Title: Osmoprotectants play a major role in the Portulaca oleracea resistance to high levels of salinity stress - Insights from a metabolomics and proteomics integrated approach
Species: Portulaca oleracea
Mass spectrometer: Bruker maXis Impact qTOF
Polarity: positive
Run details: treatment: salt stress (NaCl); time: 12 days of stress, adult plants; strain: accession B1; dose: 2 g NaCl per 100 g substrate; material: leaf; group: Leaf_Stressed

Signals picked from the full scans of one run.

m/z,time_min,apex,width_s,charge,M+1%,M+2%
107.0,17.10,1.5e4,3,-,-,-
118.0,17.10,1.5e4,3,-,-,-
115.0,17.10,1.4e4,3,-,-,-
99.0,17.10,1.3e4,2,-,-,-
88.5,17.10,1.3e4,3,-,-,-
97.5,17.10,1.0e4,3,-,-,-
141.0,17.10,9.7e3,3,-,-,-
109.0,17.10,9.1e3,3,-,-,-
136.0,17.10,8.8e3,2,-,-,-
93.0,17.10,8.5e3,2,-,-,-
89.5,17.10,8.5e3,2,-,-,-
127.0,17.10,7.1e3,3,-,-,-
125.0,17.10,6.1e3,2,-,-,-
143.0,17.10,6.0e3,3,-,-,-
171.0,17.10,5.4e3,3,-,-,-
117.5,17.10,5.2e3,3,-,-,-
94.0,17.10,4.4e3,2,-,-,-
85.0,17.10,4.4e3,2,-,-,-
106.5,17.10,4.1e3,3,-,-,-
108.0,17.10,3.9e3,3,-,-,-
112.5,17.10,3.2e3,2,-,-,-
172.0,17.10,3.1e3,4,-,-,-
151.0,17.10,3.1e3,4,-,-,-
93.0,17.10,2.9e3,2,-,-,-
106.0,17.11,3.5e4,3,-,-,-
86.5,17.11,1.3e4,3,-,-,-
96.5,17.11,1.1e4,2,-,-,-
96.0,17.11,8.7e3,2,-,-,-
79.0,17.11,5.3e3,2,-,-,-
154.0,17.11,4.5e3,7,-,-,-
85.0,17.11,3.4e3,3,-,-,-
99.5,17.11,2.7e5,2,-,-,-
97.0,17.11,2.3e5,3,-,-,-
155.0,17.11,1.0e4,5,-,-,-
183.0,17.11,1.0e4,6,1,20,-
105.0,17.11,7.1e3,3,-,-,-
95.0,17.11,4.7e3,19,-,-,-
126.0,17.11,4.1e3,4,-,-,-
76.0,17.11,4.1e3,2,-,-,-
95.5,17.12,7.3e3,15,-,-,-
101.0,17.12,7.0e3,2,-,-,-
173.0,17.12,6.1e3,2,-,-,-
85.0,17.12,3.4e3,3,-,-,-
156.0,17.12,3.8e3,6,-,-,-
218.0,17.12,3.2e3,7,-,-,-
202.0,17.12,3.2e3,8,-,-,-
201.0,17.13,1.0e4,6,-,-,-
83.0,17.13,3.7e3,17,-,-,-
141.0,17.13,1.1e4,6,-,-,-
183.0,17.15,5.2e3,11,-,-,-
178.0,17.15,3.2e3,5,-,-,-
132.0,17.16,1.5e4,5,-,-,-
159.0,17.16,1.0e4,5,-,-,-
107.5,17.16,3.8e3,12,-,-,-
78.0,17.17,1.6e4,15,-,-,-
96.0,17.18,5.0e4,28,-,-,-
87.5,17.18,1.0e4,16,-,-,-
149.9,17.19,4.2e3,6,-,-,-
98.5,17.20,4.9e4,22,-,-,-
160.0,17.20,2.3e4,6,-,-,-
87.0,17.20,1.5e5,21,-,-,-
105.0,17.20,4.3e3,15,-,-,-
131.0,17.20,3.2e3,2,-,-,-
114.0,17.21,2.4e4,23,-,-,-
107.0,17.21,8.2e3,16,-,-,-
236.0,17.21,5.9e3,5,-,-,-
264.9,17.22,4.2e3,7,-,-,-
305.9,17.23,4.1e3,8,-,-,-
142.0,17.24,3.8e4,28,-,-,-
160.0,17.24,2.3e4,8,-,-,-
159.0,17.25,1.3e4,7,-,-,-
86.0,17.25,8.7e3,17,-,-,-
276.9,17.25,3.5e3,8,-,-,-
246.9,17.25,3.1e3,9,-,-,-
287.9,17.25,3.2e3,8,-,-,-
218.0,17.26,1.1e4,9,-,-,-
177.0,17.27,9.3e3,38,-,-,-
90.9,17.27,5.0e3,26,-,-,-
118.1,17.28,6.8e3,2,-,-,-
204.0,17.28,3.0e3,5,-,-,-
131.9,17.28,1.2e4,3,-,-,-
175.0,17.28,3.2e3,3,-,-,-
149.9,17.29,6.8e3,4,-,-,-
173.0,17.29,5.8e3,3,-,-,-
133.9,17.29,4.6e3,3,-,-,-
218.0,17.31,9.8e3,1,-,-,-
259.9,17.33,3.5e3,7,-,-,-
204.0,17.33,3.2e3,3,-,-,-
218.0,17.33,1.1e4,2,-,-,-
131.0,17.35,4.2e3,10,-,-,-
241.9,17.35,4.2e3,5,-,-,-
205.0,17.36,5.5e3,32,-,-,-
218.0,17.36,1.2e4,6,-,-,-
219.0,17.36,5.3e3,30,-,-,-
172.0,17.36,3.7e3,6,-,-,-
131.0,17.39,4.4e3,6,-,-,-
172.0,17.39,3.0e3,2,-,-,-
203.0,17.40,1.8e4,34,-,-,-
236.0,17.41,8.2e3,31,-,-,-
238.0,17.41,5.5e3,34,-,-,-
129.0,17.41,3.7e3,34,-,-,-
159.0,17.41,1.2e4,25,-,-,-
201.0,17.41,9.2e3,23,-,-,-
160.0,17.42,1.6e4,19,-,-,-
220.0,17.42,6.4e3,42,-,-,-
107.0,17.43,6.4e3,4,-,-,-
172.0,17.43,3.0e3,18,-,-,-
186.0,17.44,1.7e4,34,-,-,-
135.9,17.44,4.0e3,30,-,-,-
204.0,17.45,3.7e3,3,-,-,-
218.0,17.45,1.0e4,10,-,-,-
84.1,17.47,7.6e3,73,-,-,-
178.0,17.49,4.0e3,30,-,-,-
107.0,17.51,6.2e3,16,-,-,-
131.0,17.53,4.2e3,19,-,-,-
102.1,17.57,3.4e3,51,-,-,-
201.0,17.60,5.9e3,10,-,-,-
218.0,17.64,8.8e3,24,-,-,-
